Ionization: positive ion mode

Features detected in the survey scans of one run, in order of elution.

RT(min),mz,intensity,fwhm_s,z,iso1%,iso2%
15.49,644.575,7.6e1,14,-,-,-
15.49,652.628,5.8e1,8,-,-,-
15.49,448.368,5.8e1,22,-,-,-
15.49,541.525,5.7e1,2,-,-,-
15.49,629.540,5.3e1,4,-,-,-
15.49,500.394,5.1e1,3,-,-,-
15.50,533.462,1.1e2,26,-,-,-
15.50,511.484,1.1e2,5,-,-,-
15.50,424.354,9.9e1,9,-,-,-
15.50,601.501,7.2e1,4,-,-,-
15.50,489.389,6.8e1,10,-,-,-
15.50,380.314,6.6e1,9,-,-,-
15.50,778.497,5.5e1,6,-,-,-
15.50,499.371,5.0e1,7,-,-,-
15.50,426.387,4.9e1,3,-,-,-
15.50,393.302,3.5e1,5,-,-,-
15.51,593.556,8.0e1,6,-,-,-
15.51,624.606,7.8e1,9,-,-,-
15.51,545.458,7.1e1,11,-,-,-
15.51,142.989,7.0e1,52,-,-,-
15.51,485.464,6.9e1,9,-,-,-
15.51,451.380,6.5e1,5,-,-,-
15.51,439.368,5.7e1,11,-,-,-
15.51,449.360,5.7e1,7,-,-,-
15.51,461.360,4.8e1,3,-,-,-
15.52,584.472,1.1e2,8,1,57,-
15.52,568.550,1.1e2,19,-,-,-
15.52,271.266,9.4e1,9,-,-,-
15.52,581.551,8.6e1,5,-,-,-
15.52,676.630,5.1e1,3,-,-,-
15.52,652.531,4.9e1,3,-,-,-
15.52,494.796,4.8e1,5,-,-,-
15.52,256.904,3.6e1,4,-,-,-
15.52,352.285,3.2e1,6,-,-,-
15.53,556.442,1.3e2,3,-,-,-
15.53,495.445,1.3e2,45,-,-,-
15.53,542.424,1.1e2,4,-,-,-
15.53,561.487,1.1e2,5,-,-,-
15.53,582.564,9.4e1,8,1,47,-
15.53,531.446,8.5e1,6,-,-,-
15.53,601.518,7.3e1,3,-,-,-
15.53,623.594,5.7e1,7,-,-,-
15.53,555.547,5.3e1,8,-,-,-
15.53,457.324,4.7e1,6,-,-,-
15.53,453.766,4.6e1,6,-,-,-
15.53,668.564,3.5e1,3,-,-,-
15.53,556.568,3.5e1,4,-,-,-
15.53,341.261,3.1e1,6,-,-,-
15.53,117.959,3.1e1,17,-,-,-
15.53,648.609,8.5e1,13,-,-,-
15.53,650.619,8.3e1,9,-,-,-
15.53,433.330,5.2e1,12,-,-,-
15.53,486.383,4.6e1,5,-,-,-
15.54,511.478,1.2e2,9,-,-,-
15.54,547.479,1.1e2,18,-,-,-
15.54,490.415,1.1e2,8,-,-,-
15.54,517.425,8.2e1,15,-,-,-
15.54,603.535,7.9e1,8,-,-,-
15.54,282.269,6.6e1,16,-,-,-
15.54,542.530,6.1e1,4,-,-,-
15.54,485.471,5.9e1,13,-,-,-
15.54,442.412,5.0e1,3,-,-,-
15.54,744.549,4.6e1,6,-,-,-
15.54,471.454,4.4e1,6,-,-,-
15.54,351.259,3.8e1,3,-,-,-
15.54,444.328,3.4e1,4,-,-,-
15.55,586.496,1.3e2,6,-,-,-
15.55,618.558,1.2e2,24,-,-,-
15.55,595.568,7.1e1,7,-,-,-
15.55,477.385,7.1e1,3,-,-,-
15.55,633.573,5.7e1,4,-,-,-
15.55,627.526,5.5e1,7,-,-,-
15.55,643.553,4.8e1,5,-,-,-
15.55,497.360,3.6e1,4,-,-,-
15.55,791.557,3.3e1,5,-,-,-
15.56,530.444,1.3e2,37,-,-,-
15.56,479.411,9.5e1,21,-,-,-
15.56,450.382,8.5e1,11,-,-,-
15.56,467.413,6.6e1,4,-,-,-
15.56,453.396,6.3e1,6,-,-,-
15.56,514.506,6.0e1,12,-,-,-
15.56,443.323,5.8e1,6,-,-,-
15.56,673.611,3.8e1,6,-,-,-
15.56,728.653,3.3e1,6,-,-,-
15.56,457.444,3.3e1,4,-,-,-
15.57,579.533,1.1e2,20,-,-,-
15.57,593.546,9.0e1,18,-,-,-
15.57,567.531,8.6e1,13,-,-,-
15.57,505.429,8.3e1,16,-,-,-
15.57,371.269,4.3e1,7,-,-,-
15.57,675.633,3.9e1,4,-,-,-
15.57,471.333,3.7e1,8,-,-,-
15.57,413.273,3.5e1,4,-,-,-
15.58,561.494,1.1e2,6,-,-,-
15.58,456.431,8.4e1,9,-,-,-
15.58,488.393,8.3e1,5,-,-,-
15.58,286.898,5.1e1,19,-,-,-
15.58,597.463,4.7e1,5,-,-,-
15.58,472.461,4.2e1,5,-,-,-
15.58,452.391,1.3e2,44,-,-,-
15.58,542.424,1.3e2,4,-,-,-
15.58,563.505,1.3e2,20,-,-,-
15.58,498.370,9.8e1,5,-,-,-
15.58,547.473,9.8e1,6,-,-,-
15.58,559.469,8.8e1,5,-,-,-
15.58,447.346,7.1e1,7,-,-,-
15.58,638.630,7.0e1,8,-,-,-
15.58,649.598,6.5e1,7,-,-,-
15.58,460.360,4.9e1,8,-,-,-
15.58,619.413,4.9e1,7,-,-,-
15.58,336.287,4.3e1,4,-,-,-
15.58,302.889,4.2e1,12,-,-,-
15.58,363.276,4.0e1,3,-,-,-
15.59,556.432,1.2e2,3,-,-,-
15.59,628.512,1.1e2,5,-,-,-
15.59,465.385,8.9e1,3,-,-,-
15.59,487.351,7.1e1,4,-,-,-
15.59,379.291,6.4e1,14,-,-,-
15.59,690.664,4.5e1,3,-,-,-
15.59,611.598,4.2e1,6,-,-,-
15.59,678.218,4.2e1,22,-,-,-
15.59,659.596,4.2e1,4,-,-,-
15.59,744.532,3.7e1,3,-,-,-
15.59,355.267,3.7e1,8,-,-,-
15.60,642.559,8.2e1,9,-,-,-
15.60,599.490,7.0e1,6,-,-,-
15.60,513.501,6.3e1,9,-,-,-
15.60,474.372,5.7e1,12,-,-,-
15.60,461.366,5.1e1,6,-,-,-
15.60,471.350,4.2e1,6,-,-,-
15.60,697.578,3.5e1,5,-,-,-
15.61,591.531,9.9e1,8,-,-,-
15.61,380.311,7.7e1,5,-,-,-
15.61,459.328,7.1e1,11,-,-,-
15.61,475.384,6.7e1,23,-,-,-
15.61,658.602,6.5e1,3,-,-,-
15.61,446.336,6.1e1,4,-,-,-
15.61,291.242,5.5e1,5,-,-,-
15.61,625.618,5.4e1,4,-,-,-
15.61,158.962,3.9e1,10,-,-,-
15.62,702.500,8.9e1,11,-,-,-
15.62,597.479,5.6e1,4,-,-,-
15.62,499.377,5.4e1,8,-,-,-
15.62,448.365,5.3e1,14,-,-,-
15.62,666.647,4.9e1,8,-,-,-
15.62,101.009,4.6e1,15,-,-,-
15.62,500.495,4.5e1,9,-,-,-
15.62,686.626,4.3e1,6,-,-,-
15.63,485.360,9.0e1,11,-,-,-
15.63,567.540,8.2e1,3,-,-,-
15.63,662.608,8.2e1,5,-,-,-
15.63,541.523,8.1e1,7,-,-,-
15.63,601.516,6.6e1,4,-,-,-
15.63,674.626,6.3e1,5,-,-,-
15.63,394.325,5.6e1,6,-,-,-
15.63,486.368,5.2e1,4,-,-,-
15.63,555.426,5.1e1,8,-,-,-
15.63,355.281,3.9e1,4,-,-,-
15.63,542.548,3.8e1,3,-,-,-
15.63,795.523,3.3e1,6,-,-,-
15.63,420.350,3.1e1,6,-,-,-
15.64,608.573,1.3e2,32,-,-,-
15.64,545.449,8.5e1,3,-,-,-
15.64,513.493,7.7e1,24,-,-,-
15.64,145.955,6.0e1,11,-,-,-
15.64,474.380,5.6e1,15,-,-,-
15.64,442.421,5.3e1,6,-,-,-
15.64,412.373,4.3e1,13,-,-,-
15.64,696.574,4.2e1,4,-,-,-
15.64,351.255,3.9e1,8,-,-,-
15.64,402.273,3.2e1,7,-,-,-
15.64,339.257,3.2e1,3,-,-,-
15.64,554.436,6.2e1,5,-,-,-
15.64,698.588,5.6e1,5,-,-,-
15.64,673.597,4.4e1,5,-,-,-
15.64,553.404,3.6e1,7,-,-,-
15.65,408.343,7.0e1,25,-,-,-
15.65,462.378,6.9e1,5,-,-,-
15.65,436.368,6.8e1,6,-,-,-
15.65,569.552,5.0e1,11,-,-,-
15.65,790.563,5.0e1,7,-,-,-
15.65,432.328,3.5e1,5,-,-,-
15.65,377.299,3.4e1,2,-,-,-
15.65,691.655,3.4e1,6,-,-,-
15.66,533.457,1.1e2,16,-,-,-
15.66,516.426,1.1e2,24,-,-,-
15.66,561.484,1.0e2,5,-,-,-
15.66,498.383,9.6e1,4,-,-,-
15.66,487.355,9.4e1,4,-,-,-
15.66,380.317,6.8e1,3,-,-,-
15.66,540.412,6.7e1,18,-,-,-
15.66,637.605,6.6e1,9,-,-,-
15.66,659.485,6.2e1,5,-,-,-
15.66,273.160,5.5e1,13,-,-,-
15.66,393.299,3.6e1,4,-,-,-
15.66,457.432,3.2e1,5,-,-,-
15.66,458.451,3.2e1,5,-,-,-
15.67,648.599,1.1e2,12,-,-,-
15.67,396.319,8.9e1,20,-,-,-
15.67,617.538,7.9e1,10,-,-,-
